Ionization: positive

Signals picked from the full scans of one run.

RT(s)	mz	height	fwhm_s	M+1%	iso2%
353	112.017	2.8e1	14	-	-
353	145.931	1.1e1	5	-	-
354	241.885	1.3e1	5	-	-
354	171.153	1.4e1	5	-	-
355	158.003	1.4e1	5	-	-
356	121.029	1.7e1	3	-	-
356	329.980	1.5e1	3	-	-
356	159.972	1.3e1	9	-	-
357	237.959	3.1e1	4	-	-
357	139.040	2.7e1	5	-	-
357	358.141	2.4e1	4	-	-
358	115.967	1.9e1	10	-	-
359	112.963	1.1e1	5	-	-
359	1464.332	2.5e1	4	-	-
362	111.982	2.5e1	8	-	-
363	699.195	5.3e1	4	-	-
363	100.508	1.5e1	15	-	-
363	258.885	1.1e1	5	-	-
363	631.171	1.8e1	7	-	-
366	331.083	1.7e1	3	-	-
366	115.965	1.4e1	3	-	-
366	353.086	1.3e1	6	-	-
366	159.962	1.1e1	4	-	-
367	171.996	1.4e1	7	-	-
367	158.007	1.7e1	17	-	-
368	690.203	3.0e1	3	-	-
369	629.131	2.0e1	3	-	-
369	139.994	1.6e1	3	-	-
369	171.992	1.6e1	6	-	-
370	110.018	1.7e1	36	-	-
370	258.893	1.1e1	6	-	-
371	145.936	1.6e1	8	-	-
372	114.969	1.7e1	7	-	-
373	111.984	2.5e1	23	-	-
374	158.004	1.5e1	3	-	-
374	659.203	1.1e1	7	-	-
375	156.968	1.2e1	7	-	-
375	139.024	1.1e1	8	-	-
376	154.990	1.7e1	5	-	-
377	139.983	1.3e1	3	-	-
377	171.996	1.5e1	8	-	-
377	302.257	1.3e1	4	-	-
378	169.978	1.6e1	6	-	-
378	430.126	4.3e1	3	-	-
378	179.145	2.6e1	4	-	-
379	643.375	2.1e1	4	-	-
380	159.965	1.7e1	7	-	-
380	714.293	3.4e1	4	-	-
380	683.359	3.1e1	6	-	-
380	257.230	2.9e1	4	-	-
380	158.009	1.5e1	6	-	-
380	331.078	1.3e1	3	-	-
381	413.139	1.2e1	3	-	-
381	399.200	4.2e1	5	-	-
382	669.172	3.0e1	5	-	-
382	613.158	2.2e1	4	-	-
383	112.963	1.7e1	6	-	-
383	139.991	1.3e1	8	-	-
383	184.995	1.2e1	5	-	-
383	457.118	1.1e1	5	-	-
384	141.961	4.4e1	29	-	-
384	115.965	2.0e1	21	-	-
384	169.977	1.6e1	5	-	-
385	281.224	1.6e1	3	-	-
386	171.991	1.4e1	9	-	-
387	110.018	2.3e1	12	-	-
388	729.199	1.7e1	5	-	-
388	269.141	1.5e1	3	-	-
388	159.969	1.4e1	7	-	-
388	749.239	1.2e1	4	-	-
388	154.993	1.9e1	6	-	-
388	159.964	1.7e1	4	-	-
389	154.987	1.7e1	8	-	-
391	419.098	3.1e1	5	-	-
391	112.961	1.2e1	4	-	-
391	405.116	1.2e1	4	-	-
391	141.959	3.7e1	4	-	-
391	420.109	1.2e1	2	-	-
392	169.981	2.6e1	14	-	-
394	111.521	1.2e1	12	-	-
395	158.002	1.3e1	8	-	-
395	111.985	2.4e1	4	-	-
396	139.987	1.9e1	16	-	-
396	271.206	1.3e1	6	-	-
397	315.232	1.6e1	4	-	-
398	236.942	1.2e1	3	-	-
398	114.969	1.1e1	9	-	-
399	145.931	1.3e1	7	-	-
399	159.968	1.9e1	12	-	-
400	567.319	1.6e1	6	-	-
400	769.342	1.5e1	4	-	-
400	139.992	1.4e1	7	-	-
401	186.959	5.3e1	30	-	-
402	169.982	1.9e1	4	-	-
402	100.508	1.4e1	15	-	-
403	143.959	1.3e1	4	-	-
404	139.025	1.1e1	5	-	-
405	171.995	1.2e1	8	-	-
405	186.961	3.8e1	5	-	-
406	115.965	2.0e1	8	-	-
407	241.886	1.2e1	13	-	-
409	111.984	2.5e1	7	-	-
409	182.968	1.2e1	6	-	-
409	112.957	1.0e1	5	-	-
411	186.957	4.3e1	9	-	-
411	169.981	2.2e1	10	-	-
411	285.173	1.1e1	5	-	-
412	154.995	1.9e1	6	-	-
416	111.981	2.3e1	6	-	-
416	158.006	1.5e1	7	-	-
416	182.987	1.1e1	4	-	-
416	159.964	1.5e1	6	-	-
417	117.938	1.3e1	3	-	-
418	110.017	2.0e1	5	-	-
419	169.985	2.2e1	7	-	-
419	415.159	1.8e1	4	-	-
419	130.966	5.1e1	3	-	-
419	186.957	4.5e1	5	-	-
420	285.172	1.7e1	5	-	-
421	241.890	1.6e1	9	-	-
421	171.996	1.6e1	9	-	-
421	114.969	1.4e1	5	-	-
421	169.982	1.6e1	3	-	-
421	117.935	1.1e1	3	-	-
422	139.991	1.9e1	13	-	-
423	497.149	3.4e1	5	-	-
423	112.962	1.3e1	6	-	-
423	498.142	1.1e1	3	-	-
424	110.018	2.4e1	19	-	-
425	158.004	1.4e1	4	-	-
425	143.957	1.1e1	8	-	-
426	111.519	1.1e1	6	-	-
426	141.961	4.9e1	62	-	-
427	186.959	3.9e1	13	-	-
428	712.209	2.1e1	5	73	-
428	715.376	1.5e1	5	-	-
428	133.103	1.4e1	4	-	-
429	360.278	4.1e1	4	-	-
429	381.165	1.2e1	4	-	-
429	695.394	1.2e1	3	-	-
430	387.148	2.0e1	9	-	-
430	549.132	1.8e1	4	-	-
430	158.003	1.5e1	5	-	-
430	196.146	1.8e1	7	-	-
431	385.157	5.1e1	6	18	-
431	257.192	3.0e1	8	-	-
431	100.509	1.7e1	23	-	-
431	167.142	1.1e1	2	-	-
432	374.291	4.9e1	7	-	-
432	713.373	4.6e1	8	-	-
432	268.062	1.1e1	4	-	-
432	257.197	3.2e1	4	-	-
432	235.167	2.1e1	4	-	-
432	708.371	2.0e1	4	-	-
432	681.421	1.6e1	5	-	-
432	133.100	1.6e1	3	-	-
433	149.134	5.1e1	8	-	-
433	679.436	4.3e1	6	56	-
433	267.069	3.2e1	8	-	-
433	177.127	2.5e1	6	-	-
433	311.223	1.3e1	2	-	-
434	557.172	1.2e1	4	-	-
436	114.970	1.3e1	3	-	-
437	139.983	1.8e1	5	-	-
437	112.959	1.5e1	8	-	-
437	297.221	1.4e1	7	-	-
437	275.208	2.0e1	4	-	-
437	156.969	1.6e1	10	-	-
438	425.181	2.1e1	7	-	-
439	159.969	1.3e1	6	-	-
439	115.967	2.1e1	19	-	-
439	171.996	1.6e1	6	-	-
441	158.003	1.7e1	9	-	-
442	110.019	2.4e1	14	-	-
442	473.125	1.4e1	4	-	-
443	186.958	4.9e1	16	-	-
444	165.987	1.2e1	3	-	-
446	401.182	2.6e1	4	-	-
446	139.990	1.8e1	10	-	-
447	158.006	1.5e1	6	-	-
447	111.522	1.1e1	7	-	-
447	114.972	1.6e1	4	-	-
447	432.106	1.4e1	6	-	-
447	231.049	1.1e1	4	-	-
448	401.176	3.9e1	3	-	-
448	111.984	2.9e1	15	-	-
448	396.219	1.8e1	4	-	-
448	159.971	1.1e1	5	-	-
450	323.079	2.1e1	4	-	-
450	143.964	1.0e1	6	-	-
452	147.121	2.1e1	4	-	-
453	133.104	1.8e1	5	-	-
453	167.145	1.6e1	3	-	-
453	145.932	1.5e1	6	-	-
453	139.992	1.4e1	4	-	-
454	266.064	5.3e1	4	-	-
454	111.985	2.1e1	5	-	-
455	165.131	3.7e1	7	-	-
455	112.962	1.7e1	7	-	-
455	141.963	3.4e1	4	-	-
